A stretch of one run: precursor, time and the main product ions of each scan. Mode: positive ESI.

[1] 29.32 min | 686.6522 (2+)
[105.0698, 84]
[106.0731, 18]
[117.0697, 13]
[118.0731, 4]
[122.0961, 11]
[131.0853, 15]
[145.1011, 6]
[355.2983, 5]
[356.3025, 11]
[384.3254, 34]
[385.3287, 48]
[386.3411, 81]
[387.3444, 100]
[401.3524, 11]
[402.3549, 17]
[403.3666, 11]
[404.3721, 12]
[668.6133, 4]

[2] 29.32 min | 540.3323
[58.9907, 85]
[91.9290, 79]
[93.9321, 82]
[212.8180, 100]
[306.1766, 98]

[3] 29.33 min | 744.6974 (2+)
[59.0605, 10]
[60.0557, 9]
[60.0809, 17]
[95.0852, 4]
[105.0697, 52]
[117.0696, 10]
[122.0962, 8]
[131.0854, 14]
[145.1013, 5]
[355.2990, 10]
[367.2990, 4]
[382.3105, 5]
[384.3257, 78]
[386.3409, 100]
[399.3375, 4]
[401.3516, 37]
[403.3675, 22]
[667.6094, 8]

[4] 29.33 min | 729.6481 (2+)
[105.0699, 73]
[117.0698, 27]
[122.0958, 9]
[131.0857, 36]
[143.0854, 8]
[145.1012, 14]
[173.1329, 8]
[187.1484, 9]
[201.1633, 10]
[355.2988, 16]
[383.3298, 9]
[384.3257, 100]
[385.3281, 18]
[386.3413, 53]
[401.3527, 42]
[403.3673, 10]
[412.3572, 70]
[429.3843, 26]

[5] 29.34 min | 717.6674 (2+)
[105.0697, 88]
[117.0698, 15]
[122.0963, 18]
[131.0854, 23]
[145.1005, 8]
[355.2982, 14]
[372.3255, 27]
[382.3104, 19]
[384.3250, 100]
[385.3274, 23]
[386.3402, 29]
[387.3447, 36]
[399.3355, 20]
[400.3188, 18]
[401.3516, 35]
[402.3579, 14]
[404.3696, 8]
[417.3459, 26]

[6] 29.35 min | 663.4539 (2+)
[57.0700, 6]
[59.0494, 3]
[81.4385, 3]
[100.1120, 29]
[117.1386, 6]
[327.0787, 3]
[364.3555, 16]
[381.3836, 55]
[383.1385, 20]
[390.6004, 3]
[439.2029, 49]
[454.1132, 3]
[457.9724, 3]
[495.2652, 100]
[551.3285, 42]
[607.3889, 9]
[645.6296, 19]
[675.5923, 3]

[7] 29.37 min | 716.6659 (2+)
[60.0809, 4]
[105.0698, 50]
[117.0696, 11]
[122.0961, 12]
[131.0861, 12]
[145.1010, 6]
[355.2991, 9]
[358.3108, 22]
[372.3259, 6]
[375.3363, 5]
[384.3259, 63]
[386.3412, 100]
[387.3412, 5]
[388.3507, 5]
[401.3515, 30]
[403.3683, 20]
[639.5838, 4]
[667.6160, 6]

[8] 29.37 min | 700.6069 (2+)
[55.0181, 11]
[83.0854, 10]
[105.0699, 100]
[106.0731, 12]
[117.0698, 17]
[122.0963, 24]
[131.0853, 31]
[143.0161, 23]
[355.2984, 10]
[382.3109, 14]
[384.3254, 58]
[385.3281, 53]
[386.3411, 43]
[399.3381, 9]
[400.3548, 12]
[401.3549, 19]
[402.3555, 16]
[682.5938, 9]

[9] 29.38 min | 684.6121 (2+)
[100.1119, 31]
[101.1152, 18]
[105.0697, 60]
[106.0731, 10]
[117.0699, 29]
[131.0854, 35]
[145.1012, 12]
[356.3021, 12]
[381.3841, 10]
[382.3860, 32]
[383.3899, 37]
[384.3248, 75]
[384.3940, 17]
[385.3289, 100]
[386.3416, 21]
[401.3503, 20]
[402.3553, 38]
[648.6376, 39]

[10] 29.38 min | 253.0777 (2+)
[108.9264, 100]
[116.9676, 2]
[126.9369, 29]
[132.9628, 31]
[150.9732, 6]
[168.9839, 77]
[193.0204, 3]
[211.0310, 11]

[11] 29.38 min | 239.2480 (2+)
[50.4895, 1]
[51.7489, 1]
[64.6113, 1]
[89.0597, 4]
[101.1070, 1]
[116.9678, 5]
[117.9713, 2]
[127.2081, 1]
[130.1584, 1]
[133.0859, 1]
[135.3514, 1]
[157.1700, 9]
[181.6275, 1]
[196.0395, 1]
[197.0409, 3]
[239.2478, 100]

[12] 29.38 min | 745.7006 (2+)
[60.0557, 6]
[60.0809, 10]
[105.0698, 42]
[117.0698, 14]
[122.0964, 6]
[131.0855, 17]
[145.1010, 6]
[355.2987, 13]
[356.3038, 5]
[384.3255, 100]
[385.3286, 29]
[386.3394, 35]
[387.3446, 38]
[401.3525, 53]
[402.3560, 12]
[403.3667, 7]
[404.3701, 11]
[665.5964, 13]

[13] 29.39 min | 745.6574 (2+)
[60.0559, 5]
[60.0809, 12]
[105.0698, 36]
[106.0733, 5]
[117.0699, 12]
[122.0964, 6]
[131.0851, 13]
[145.1011, 7]
[355.2994, 14]
[384.3253, 100]
[385.3282, 27]
[386.3411, 33]
[387.3449, 41]
[401.3528, 55]
[402.3534, 12]
[403.3673, 9]
[404.3690, 8]
[665.5939, 17]

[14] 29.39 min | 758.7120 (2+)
[58.0652, 11]
[71.1938, 3]
[74.0963, 100]
[91.9985, 6]
[105.0696, 25]
[117.0700, 6]
[122.0970, 4]
[131.0854, 8]
[145.1013, 3]
[355.2989, 6]
[367.2997, 3]
[384.3255, 54]
[386.3408, 12]
[401.3525, 22]
[403.3670, 3]
[414.3719, 42]
[431.3986, 12]
[695.6368, 5]

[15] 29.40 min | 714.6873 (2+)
[58.0654, 5]
[105.0697, 89]
[106.0732, 8]
[117.0699, 7]
[122.0961, 7]
[131.0854, 7]
[355.3006, 5]
[384.3248, 26]
[385.3289, 20]
[386.3411, 100]
[387.3438, 9]
[401.3511, 7]
[402.3564, 6]
[403.3671, 15]
[413.3581, 3]
[414.3716, 32]
[415.3758, 40]
[432.4033, 4]

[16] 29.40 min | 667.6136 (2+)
[100.1119, 42]
[101.1152, 13]
[105.0698, 89]
[117.0697, 10]
[117.1386, 13]
[122.0963, 11]
[131.0857, 16]
[355.2989, 9]
[365.3594, 8]
[367.3744, 9]
[381.3837, 13]
[382.3864, 30]
[383.3924, 23]
[384.3251, 44]
[384.4013, 29]
[385.4068, 20]
[386.3411, 100]
[649.6509, 41]

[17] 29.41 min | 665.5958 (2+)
[83.0853, 5]
[100.1119, 92]
[105.0697, 3]
[117.1385, 22]
[364.3569, 23]
[366.3722, 23]
[381.3833, 100]
[383.3987, 94]
[384.3243, 4]
[647.6439, 60]

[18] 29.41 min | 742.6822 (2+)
[58.0653, 79]
[60.0558, 12]
[74.0964, 24]
[105.0697, 40]
[105.5465, 7]
[117.0701, 7]
[122.0962, 8]
[131.0854, 15]
[189.0392, 7]
[354.8044, 8]
[355.2978, 11]
[384.3256, 76]
[386.3409, 100]
[401.3530, 33]
[403.3685, 26]
[414.3703, 12]
[647.1913, 8]
[706.4343, 8]

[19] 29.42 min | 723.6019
[59.0492, 4]
[59.0605, 3]
[61.0830, 2]
[91.9908, 2]
[115.0138, 2]
[162.9888, 2]
[199.0252, 2]
[241.7455, 2]
[272.1205, 2]
[316.3532, 2]
[355.8379, 2]
[404.0117, 2]
[509.7548, 2]
[723.5991, 100]

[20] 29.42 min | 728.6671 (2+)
[100.1119, 6]
[105.0699, 40]
[117.0697, 13]
[119.7946, 5]
[122.0964, 8]
[131.0854, 20]
[145.1008, 8]
[215.6595, 5]
[218.1525, 5]
[219.0584, 5]
[237.2202, 5]
[355.2993, 12]
[384.3264, 100]
[386.3412, 35]
[401.3500, 37]
[403.3678, 5]
[447.1943, 5]
[665.5969, 9]

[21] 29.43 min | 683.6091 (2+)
[100.1120, 51]
[101.1152, 16]
[105.0697, 34]
[117.0696, 18]
[117.1385, 7]
[131.0854, 22]
[145.1011, 7]
[355.2993, 16]
[364.3561, 7]
[365.3596, 17]
[366.3630, 10]
[367.2988, 5]
[381.3839, 33]
[382.3864, 75]
[383.3898, 52]
[384.3253, 100]
[401.3523, 32]
[647.6346, 78]

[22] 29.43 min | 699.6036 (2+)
[57.0701, 7]
[105.0698, 100]
[117.0697, 21]
[122.0967, 17]
[131.0855, 24]
[143.0853, 10]
[145.1008, 7]
[173.1322, 9]
[353.2835, 7]
[355.2979, 16]
[382.3104, 34]
[384.3253, 96]
[399.3355, 27]
[400.3126, 8]
[400.3629, 27]
[401.3522, 33]
[417.3426, 19]
[663.5850, 8]

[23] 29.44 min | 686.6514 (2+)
[105.0698, 83]
[106.0731, 18]
[117.0696, 13]
[122.0962, 11]
[131.0854, 13]
[132.0889, 5]
[145.1008, 5]
[355.2983, 6]
[356.3047, 5]
[384.3253, 34]
[385.3288, 55]
[386.3412, 84]
[387.3444, 100]
[401.3523, 13]
[402.3552, 15]
[403.3672, 11]
[404.3711, 15]
[668.6105, 4]

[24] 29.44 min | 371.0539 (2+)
[55.0543, 3]
[57.0700, 5]
[71.0855, 7]
[101.0596, 15]
[111.0439, 17]
[116.9678, 46]
[118.9834, 3]
[129.0543, 27]
[134.9782, 3]
[147.0650, 14]
[152.9892, 2]
[184.8558, 3]
[195.0359, 100]
[199.1868, 2]
[268.9497, 8]
[310.9968, 6]
[325.3271, 4]
[329.0058, 3]

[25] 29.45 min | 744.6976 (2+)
[59.0606, 10]
[60.0557, 5]
[60.0809, 17]
[95.0856, 4]
[105.0698, 46]
[117.0698, 9]
[122.0964, 8]
[131.0852, 10]
[145.1012, 4]
[355.2985, 13]
[367.2980, 4]
[382.3102, 4]
[384.3255, 65]
[386.3411, 100]
[399.3363, 6]
[401.3522, 38]
[403.3678, 28]
[667.6121, 7]

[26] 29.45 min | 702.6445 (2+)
[81.0698, 5]
[105.0698, 38]
[106.0730, 5]
[117.0696, 17]
[122.0965, 7]
[131.0854, 24]
[132.0887, 5]
[145.1011, 8]
[187.1488, 5]
[355.2985, 11]
[356.3013, 17]
[358.3108, 8]
[368.3016, 6]
[384.3255, 77]
[385.3287, 100]
[401.3521, 35]
[402.3552, 46]
[666.5985, 13]

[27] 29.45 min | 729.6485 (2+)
[105.0697, 50]
[117.0696, 23]
[122.0964, 7]
[131.0854, 30]
[145.1009, 12]
[201.1632, 5]
[355.2977, 11]
[383.3299, 9]
[384.3251, 100]
[385.3280, 15]
[386.3411, 34]
[387.3442, 7]
[401.3517, 43]
[402.3548, 7]
[403.3675, 8]
[412.3568, 64]
[429.3828, 30]
[693.6257, 11]

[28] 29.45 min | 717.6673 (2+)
[105.0697, 100]
[117.0697, 21]
[122.0963, 26]
[131.0851, 21]
[145.1012, 10]
[355.2990, 15]
[372.3254, 27]
[382.3100, 19]
[384.3254, 95]
[385.3297, 24]
[386.3422, 27]
[387.3449, 32]
[399.3364, 20]
[400.3198, 14]
[401.3518, 39]
[402.3551, 16]
[417.3469, 33]
[663.5830, 10]

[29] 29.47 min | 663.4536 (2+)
[57.0701, 4]
[83.0857, 3]
[100.1120, 29]
[117.1383, 7]
[327.0772, 3]
[362.5204, 3]
[364.3568, 12]
[381.3828, 59]
[383.1403, 20]
[383.3988, 3]
[439.1426, 4]
[439.2025, 54]
[474.6189, 3]
[482.0186, 3]
[495.2651, 100]
[551.3279, 36]
[607.3928, 13]
[645.6273, 20]

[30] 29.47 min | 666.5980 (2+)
[55.0543, 3]
[83.0855, 5]
[100.1119, 100]
[101.1091, 2]
[101.1152, 16]
[117.1384, 19]
[118.1419, 4]
[364.3559, 12]
[365.3608, 18]
[366.3711, 12]
[367.3752, 18]
[381.3831, 51]
[382.3864, 73]
[383.3991, 50]
[384.3232, 3]
[384.4020, 69]
[385.3275, 3]
[648.6470, 88]

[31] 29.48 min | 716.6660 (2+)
[59.0492, 3]
[105.0697, 63]
[117.0697, 11]
[122.0963, 8]
[131.0854, 13]
[145.1010, 5]
[201.1636, 4]
[355.2978, 10]
[358.3094, 19]
[372.3279, 4]
[375.3351, 4]
[384.3249, 69]
[385.3290, 3]
[386.3409, 100]
[387.3446, 7]
[401.3515, 34]
[403.3683, 25]
[667.6072, 7]

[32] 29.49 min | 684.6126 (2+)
[100.1118, 21]
[101.1152, 10]
[105.0697, 56]
[106.0732, 9]
[117.0698, 16]
[131.0855, 26]
[355.2988, 14]
[356.3019, 14]
[381.3829, 10]
[382.3875, 28]
[383.3900, 34]
[384.3251, 74]
[384.3904, 12]
[385.3289, 100]
[386.3405, 18]
[401.3543, 23]
[402.3559, 39]
[648.6387, 40]

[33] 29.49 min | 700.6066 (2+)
[55.0181, 10]
[81.0697, 8]
[105.0699, 100]
[106.0734, 12]
[117.0698, 17]
[122.0964, 21]
[131.0854, 28]
[143.0161, 16]
[382.3092, 22]
[383.3136, 18]
[384.3263, 67]
[385.3287, 51]
[386.3416, 62]
[399.3380, 9]
[401.3558, 40]
[402.3561, 21]
[417.3470, 9]
[418.3491, 14]

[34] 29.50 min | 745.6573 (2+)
[60.0557, 5]
[60.0809, 10]
[105.0699, 40]
[106.0731, 7]
[117.0697, 9]
[122.0966, 8]
[131.0857, 15]
[145.1013, 6]
[355.2982, 15]
[384.3257, 100]
[385.3290, 31]
[386.3414, 35]
[387.3453, 40]
[401.3519, 60]
[402.3573, 17]
[403.3669, 10]
[404.3701, 12]
[665.5962, 18]

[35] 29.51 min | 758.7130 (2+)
[58.0653, 10]
[74.0963, 100]
[105.0696, 29]
[115.3786, 3]
[117.0699, 5]
[122.0963, 5]
[131.0855, 6]
[145.1020, 4]
[288.6602, 3]
[355.3003, 7]
[384.3250, 53]
[386.3421, 13]
[401.3535, 22]
[412.3550, 5]
[414.3727, 39]
[431.3995, 7]
[655.5469, 3]
[695.6437, 4]

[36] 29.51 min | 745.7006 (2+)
[60.0809, 9]
[105.0697, 37]
[106.0732, 8]
[117.0699, 8]
[122.0962, 7]
[131.0853, 12]
[145.1011, 7]
[355.2988, 12]
[367.2960, 6]
[384.3255, 100]
[385.3285, 30]
[386.3412, 32]
[387.3448, 34]
[401.3527, 51]
[402.3526, 12]
[403.3683, 8]
[404.3716, 12]
[665.5976, 16]

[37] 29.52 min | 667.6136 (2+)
[100.1121, 49]
[101.1154, 13]
[105.0698, 96]
[117.0695, 15]
[117.1386, 11]
[122.0963, 9]
[131.0852, 21]
[145.1012, 8]
[366.3690, 9]
[367.3732, 10]
[381.3838, 11]
[382.3866, 31]
[383.3921, 32]
[384.3261, 60]
[384.4009, 29]
[385.4071, 16]
[386.3412, 100]
[649.6496, 43]

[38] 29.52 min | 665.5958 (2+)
[83.0853, 4]
[95.0855, 2]
[100.1120, 98]
[117.1385, 21]
[364.3570, 21]
[366.3721, 25]
[381.3835, 100]
[383.3988, 94]
[383.4508, 2]
[384.3241, 5]
[647.6443, 58]

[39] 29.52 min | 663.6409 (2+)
[57.0701, 5]
[100.1119, 43]
[117.1386, 8]
[177.8521, 3]
[233.9937, 3]
[327.0775, 9]
[346.2404, 3]
[364.3569, 19]
[381.3838, 77]
[383.1401, 20]
[397.3790, 3]
[407.3347, 3]
[439.2025, 53]
[495.2652, 100]
[551.3277, 42]
[561.5092, 3]
[607.3865, 11]
[645.6270, 31]

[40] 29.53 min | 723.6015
[59.0494, 2]
[59.0607, 4]
[121.0553, 2]
[131.9769, 1]
[495.2692, 2]
[723.5995, 100]

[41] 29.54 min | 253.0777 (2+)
[90.9156, 2]
[108.9264, 100]
[126.9370, 29]
[132.9626, 30]
[150.9735, 6]
[168.9839, 77]
[193.0202, 3]
[211.0305, 10]

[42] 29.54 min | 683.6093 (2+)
[100.1119, 56]
[101.1152, 15]
[105.0697, 28]
[117.0698, 17]
[117.1386, 10]
[131.0853, 24]
[145.1010, 8]
[355.2991, 13]
[364.3568, 7]
[365.3602, 16]
[366.3631, 13]
[381.3836, 37]
[382.3866, 75]
[383.3898, 54]
[384.3254, 100]
[386.3393, 6]
[401.3520, 29]
[647.6348, 73]

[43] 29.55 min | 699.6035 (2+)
[105.0697, 72]
[117.0696, 16]
[122.0963, 17]
[131.0853, 20]
[143.0859, 7]
[145.1008, 13]
[155.0842, 6]
[171.1161, 6]
[355.3001, 18]
[367.2977, 8]
[382.3101, 31]
[384.3250, 100]
[399.3363, 31]
[400.3123, 7]
[400.3615, 23]
[401.3529, 37]
[417.3463, 17]
[663.5771, 11]

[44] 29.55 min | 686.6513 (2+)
[105.0698, 100]
[106.0731, 21]
[117.0698, 15]
[118.0732, 4]
[122.0962, 11]
[131.0854, 21]
[132.0890, 4]
[145.1007, 7]
[355.2986, 5]
[356.3025, 8]
[384.3257, 30]
[385.3289, 42]
[386.3412, 80]
[387.3444, 92]
[401.3510, 9]
[402.3549, 12]
[403.3685, 8]
[404.3703, 9]

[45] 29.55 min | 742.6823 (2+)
[58.0653, 93]
[74.0964, 22]
[105.0697, 52]
[131.0852, 14]
[176.7158, 7]
[267.8009, 7]
[336.2035, 7]
[355.2988, 10]
[356.6528, 7]
[384.3255, 78]
[386.3403, 100]
[401.3510, 32]
[403.3665, 26]
[414.3699, 8]
[516.2298, 8]
[623.5335, 8]
[667.6065, 9]
[698.0811, 7]

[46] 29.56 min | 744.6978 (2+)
[59.0604, 13]
[60.0557, 7]
[60.0809, 18]
[95.0855, 3]
[105.0697, 52]
[117.0698, 9]
[122.0960, 11]
[131.0855, 12]
[355.3004, 10]
[367.2968, 5]
[382.3088, 3]
[384.2756, 4]
[384.3253, 72]
[386.3409, 100]
[399.3388, 4]
[401.3516, 33]
[403.3678, 26]
[667.6091, 7]

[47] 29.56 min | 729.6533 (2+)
[105.0698, 58]
[117.0699, 30]
[122.0961, 12]
[131.0855, 35]
[145.1010, 12]
[187.1485, 8]
[355.2984, 17]
[383.3299, 11]
[384.3255, 100]
[385.3302, 13]
[386.3410, 39]
[387.3440, 8]
[401.3521, 48]
[402.3559, 7]
[403.3667, 10]
[412.3569, 78]
[429.3834, 25]
[693.6226, 10]

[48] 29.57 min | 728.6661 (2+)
[58.2927, 5]
[60.0807, 8]
[73.1921, 4]
[88.1422, 4]
[105.0697, 41]
[117.0697, 12]
[122.0960, 7]
[131.0854, 16]
[143.0856, 6]
[145.1006, 8]
[355.2989, 15]
[384.3256, 100]
[386.3431, 42]
[401.3531, 57]
[403.3654, 8]
[610.6813, 5]
[647.6266, 7]
[665.5950, 8]

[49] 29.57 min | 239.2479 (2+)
[50.3543, 1]
[54.8748, 1]
[87.3690, 1]
[89.0594, 4]
[96.3583, 1]
[102.4019, 1]
[116.9679, 6]
[117.6690, 1]
[117.9713, 2]
[130.1591, 1]
[133.0856, 1]
[157.1697, 12]
[163.3497, 1]
[196.0395, 2]
[196.6136, 1]
[197.0408, 3]
[239.2477, 100]

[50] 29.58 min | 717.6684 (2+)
[105.0698, 100]
[117.0696, 20]
[122.0964, 20]
[131.0855, 23]
[145.1008, 8]
[355.2972, 12]
[372.3253, 24]
[382.3102, 18]
[384.3256, 90]
[385.3293, 20]
[386.3413, 33]
[387.3443, 38]
[399.3365, 23]
[400.3177, 10]
[401.3531, 35]
[402.3542, 9]
[403.3668, 7]
[417.3469, 27]

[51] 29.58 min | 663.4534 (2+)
[57.0700, 9]
[83.0858, 4]
[100.1119, 37]
[117.1389, 5]
[180.3088, 3]
[194.2044, 2]
[215.0236, 2]
[312.8544, 2]
[327.0786, 4]
[364.3567, 15]
[381.3831, 62]
[383.1393, 20]
[383.3978, 4]
[439.2021, 54]
[495.2656, 100]
[551.3280, 44]
[607.3893, 10]
[645.6259, 20]

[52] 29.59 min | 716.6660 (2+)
[60.0809, 4]
[91.9912, 4]
[105.0698, 56]
[117.0695, 10]
[122.0961, 8]
[131.0857, 12]
[145.1010, 7]
[355.2979, 8]
[358.3107, 21]
[367.3000, 3]
[375.3377, 7]
[384.3254, 71]
[386.3412, 100]
[387.3434, 6]
[388.3513, 4]
[401.3513, 30]
[403.3657, 21]
[667.6107, 8]

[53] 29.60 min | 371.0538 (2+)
[57.0701, 7]
[71.0855, 9]
[83.0489, 3]
[91.0570, 3]
[101.0596, 18]
[111.0438, 18]
[116.9678, 46]
[129.0544, 27]
[134.9786, 3]
[147.0649, 16]
[184.8557, 3]
[195.0359, 100]
[268.2637, 3]
[268.9493, 8]
[310.9975, 7]
[325.3291, 4]
[329.0058, 5]
[329.1563, 3]

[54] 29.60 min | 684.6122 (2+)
[100.1118, 28]
[101.1154, 11]
[105.0698, 47]
[106.0732, 10]
[117.0697, 23]
[131.0855, 35]
[145.1013, 12]
[356.3007, 11]
[381.3838, 12]
[382.3858, 32]
[383.3890, 36]
[384.3249, 73]
[384.3936, 16]
[385.3290, 100]
[386.3420, 15]
[401.3523, 20]
[402.3555, 31]
[648.6363, 35]

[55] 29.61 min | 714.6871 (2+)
[58.0653, 6]
[74.0966, 3]
[105.0698, 76]
[106.0732, 7]
[117.0698, 7]
[122.0963, 8]
[131.0855, 9]
[358.3078, 4]
[384.3255, 20]
[385.3300, 18]
[386.3414, 100]
[387.3437, 7]
[401.3527, 8]
[402.3553, 6]
[403.3674, 14]
[414.3733, 31]
[415.3763, 32]
[432.4028, 4]

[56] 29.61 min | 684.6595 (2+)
[100.1120, 22]
[101.1154, 9]
[105.0697, 50]
[117.0697, 22]
[131.0854, 29]
[132.0888, 9]
[145.1009, 12]
[356.3031, 12]
[381.3817, 11]
[382.3866, 30]
[383.3897, 33]
[384.3254, 70]
[384.3901, 15]
[385.3288, 100]
[386.3412, 20]
[401.3548, 21]
[402.3546, 30]
[648.6380, 47]

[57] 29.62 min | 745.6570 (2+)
[60.0809, 11]
[105.0697, 39]
[117.0697, 14]
[122.0961, 7]
[131.0852, 14]
[145.1009, 6]
[355.2981, 11]
[356.3026, 5]
[384.3252, 100]
[385.3281, 29]
[386.3409, 41]
[387.3449, 43]
[401.3527, 62]
[402.3555, 17]
[403.3653, 10]
[404.3700, 10]
[665.5992, 21]
[668.6091, 4]

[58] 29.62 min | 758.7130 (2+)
[57.0209, 2]
[58.0653, 11]
[74.0963, 100]
[93.0033, 3]
[101.2193, 3]
[105.0697, 21]
[109.1017, 3]
[131.0853, 9]
[164.7982, 3]
[355.2961, 9]
[367.3006, 3]
[377.8435, 4]
[384.3260, 51]
[386.3421, 13]
[401.3509, 25]
[414.3728, 41]
[431.3981, 9]

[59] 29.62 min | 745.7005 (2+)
[59.0604, 5]
[60.0809, 12]
[105.0697, 44]
[106.0729, 7]
[117.0697, 12]
[131.0853, 18]
[145.1012, 7]
[355.2999, 16]
[356.3044, 5]
[384.3253, 100]
[385.3289, 27]
[386.3413, 29]
[387.3441, 40]
[401.3521, 57]
[402.3559, 12]
[403.3666, 5]
[404.3700, 9]
[665.5978, 14]

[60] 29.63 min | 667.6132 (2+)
[100.1120, 46]
[101.1154, 12]
[105.0698, 81]
[117.0700, 14]
[122.0964, 7]
[131.0855, 20]
[355.2980, 6]
[365.3596, 8]
[367.3737, 9]
[381.3835, 13]
[382.3869, 31]
[383.3933, 26]
[384.3265, 48]
[384.4017, 30]
[385.4038, 17]
[386.3412, 100]
[401.3510, 8]
[649.6501, 41]

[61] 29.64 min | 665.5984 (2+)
[55.0544, 2]
[83.0854, 5]
[95.0854, 2]
[100.1120, 97]
[105.0698, 2]
[117.1386, 20]
[364.3568, 22]
[366.3722, 24]
[381.3835, 99]
[383.3991, 100]
[384.3263, 4]
[629.6325, 2]
[647.6442, 73]

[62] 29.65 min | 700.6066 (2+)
[105.0696, 100]
[106.0732, 17]
[117.0697, 28]
[122.0963, 15]
[131.0853, 26]
[143.0161, 26]
[145.1006, 11]
[355.2967, 16]
[382.3105, 12]
[383.3135, 27]
[384.3265, 59]
[385.3280, 67]
[386.3427, 60]
[399.3366, 17]
[400.3540, 17]
[401.3581, 48]
[402.3564, 14]
[417.3473, 13]

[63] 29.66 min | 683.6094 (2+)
[100.1119, 56]
[101.1153, 16]
[105.0698, 33]
[117.0697, 19]
[117.1384, 10]
[131.0853, 23]
[145.1013, 8]
[355.2996, 13]
[364.3565, 9]
[365.3598, 16]
[366.3629, 12]
[381.3835, 39]
[382.3864, 77]
[383.3900, 53]
[384.3254, 100]
[386.3408, 7]
[401.3513, 27]
[647.6343, 72]

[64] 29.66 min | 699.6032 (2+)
[105.0698, 77]
[117.0700, 18]
[120.0811, 7]
[122.0962, 18]
[131.0854, 22]
[143.0856, 8]
[145.1014, 12]
[187.1483, 8]
[355.2982, 15]
[365.2823, 7]
[382.3082, 40]
[384.3253, 100]
[399.3367, 25]
[400.3126, 8]
[400.3617, 26]
[401.3528, 41]
[417.3433, 18]
[663.5801, 10]

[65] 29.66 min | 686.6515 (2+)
[105.0698, 72]
[106.0732, 13]
[117.0697, 12]
[122.0963, 8]
[131.0853, 14]
[132.0889, 4]
[145.1014, 5]
[355.2977, 9]
[356.3019, 6]
[384.3257, 38]
[385.3289, 50]
[386.3412, 79]
[387.3443, 100]
[401.3520, 12]
[402.3557, 18]
[403.3685, 14]
[404.3704, 16]
[668.6138, 4]

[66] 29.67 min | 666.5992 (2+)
[55.0544, 2]
[83.0855, 7]
[100.1119, 100]
[101.1151, 18]
[117.1385, 21]
[118.1418, 4]
[364.3552, 12]
[365.3606, 19]
[366.3722, 13]
[367.3755, 16]
[381.3833, 50]
[382.3864, 70]
[383.3490, 2]
[383.3987, 47]
[384.3267, 3]
[384.4022, 62]
[385.3276, 3]
[648.6470, 82]

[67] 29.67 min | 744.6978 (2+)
[58.0653, 3]
[59.0604, 10]
[60.0556, 6]
[60.0809, 13]
[105.0697, 43]
[117.0697, 8]
[122.0965, 8]
[131.0853, 11]
[145.1010, 4]
[355.2984, 7]
[367.2969, 4]
[382.3091, 4]
[384.3255, 64]
[386.3411, 100]
[399.3360, 4]
[401.3522, 32]
[403.3680, 24]
[667.6168, 7]

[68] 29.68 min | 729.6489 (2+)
[105.0698, 53]
[117.0696, 24]
[122.0959, 10]
[131.0853, 35]
[145.1011, 11]
[159.1162, 7]
[355.2993, 13]
[383.3282, 9]
[384.3256, 100]
[385.3265, 16]
[386.3415, 49]
[387.3437, 7]
[401.3526, 50]
[402.3539, 7]
[403.3676, 11]
[412.3566, 70]
[429.3840, 24]
[693.6255, 9]

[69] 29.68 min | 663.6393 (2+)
[57.0701, 7]
[100.1120, 32]
[104.4051, 2]
[114.3359, 2]
[117.1384, 9]
[129.2549, 2]
[157.7682, 2]
[197.9329, 2]
[269.8434, 3]
[327.0786, 3]
[364.3580, 14]
[381.3840, 80]
[383.1421, 19]
[439.2030, 48]
[495.2653, 100]
[551.3268, 34]
[607.3859, 8]
[645.6281, 23]

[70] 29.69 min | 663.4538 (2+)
[57.0700, 8]
[100.1120, 37]
[117.1382, 9]
[225.8249, 3]
[231.8623, 3]
[276.2425, 3]
[327.0779, 6]
[354.7042, 3]
[364.3570, 14]
[379.9374, 3]
[381.3833, 57]
[383.1403, 22]
[439.2025, 50]
[495.2653, 100]
[551.3284, 41]
[607.3912, 9]
[642.2937, 3]
[645.6264, 20]

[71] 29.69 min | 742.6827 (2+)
[58.0653, 100]
[74.0963, 28]
[105.0698, 58]
[117.0696, 10]
[117.2047, 7]
[122.0962, 8]
[139.2810, 8]
[150.9967, 8]
[272.9074, 8]
[351.1358, 7]
[355.2939, 8]
[384.3250, 71]
[386.3412, 93]
[388.5843, 8]
[401.3504, 36]
[403.3659, 18]
[490.2321, 8]
[652.8495, 7]

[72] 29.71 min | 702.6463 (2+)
[105.0698, 33]
[106.0730, 6]
[117.0697, 16]
[118.0731, 4]
[122.0965, 5]
[131.0854, 22]
[132.0887, 7]
[145.1010, 9]
[187.1478, 4]
[355.2991, 10]
[356.3024, 13]
[358.3099, 9]
[368.3029, 4]
[384.3255, 76]
[385.3288, 100]
[401.3518, 37]
[402.3555, 46]
[666.5991, 13]

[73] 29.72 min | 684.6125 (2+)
[100.1121, 27]
[105.0697, 61]
[117.0698, 24]
[131.0854, 31]
[132.0887, 11]
[145.1011, 11]
[355.2989, 12]
[356.3022, 18]
[381.3830, 13]
[382.3863, 34]
[383.3895, 30]
[384.3256, 72]
[384.3922, 13]
[385.3287, 100]
[386.3419, 18]
[401.3541, 20]
[402.3554, 25]
[648.6389, 39]

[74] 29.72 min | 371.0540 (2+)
[55.0544, 3]
[57.0700, 5]
[71.0854, 10]
[91.0573, 3]
[101.0596, 16]
[111.0437, 20]
[116.9678, 47]
[129.0545, 34]
[147.0650, 14]
[152.9891, 3]
[159.0147, 3]
[184.8560, 2]
[195.0359, 100]
[199.1877, 3]
[268.9498, 8]
[310.9951, 6]
[325.3298, 4]
[329.0068, 3]

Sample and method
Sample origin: Homo sapiens
Acquired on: Thermo Q Exactive Orbitrap
Preparation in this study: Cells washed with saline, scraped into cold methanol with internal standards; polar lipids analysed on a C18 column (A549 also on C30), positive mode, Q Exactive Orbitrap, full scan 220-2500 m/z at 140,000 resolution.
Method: reversed phase C30, positive mode
Genotype: wild type
Treatment: 13C3 serine tracer
Material: lung cancer cells
Strain: A549
Time: 24 hours
Project: Compare lipid homeostasis in two distinct non-small cell lung cancer cell lines
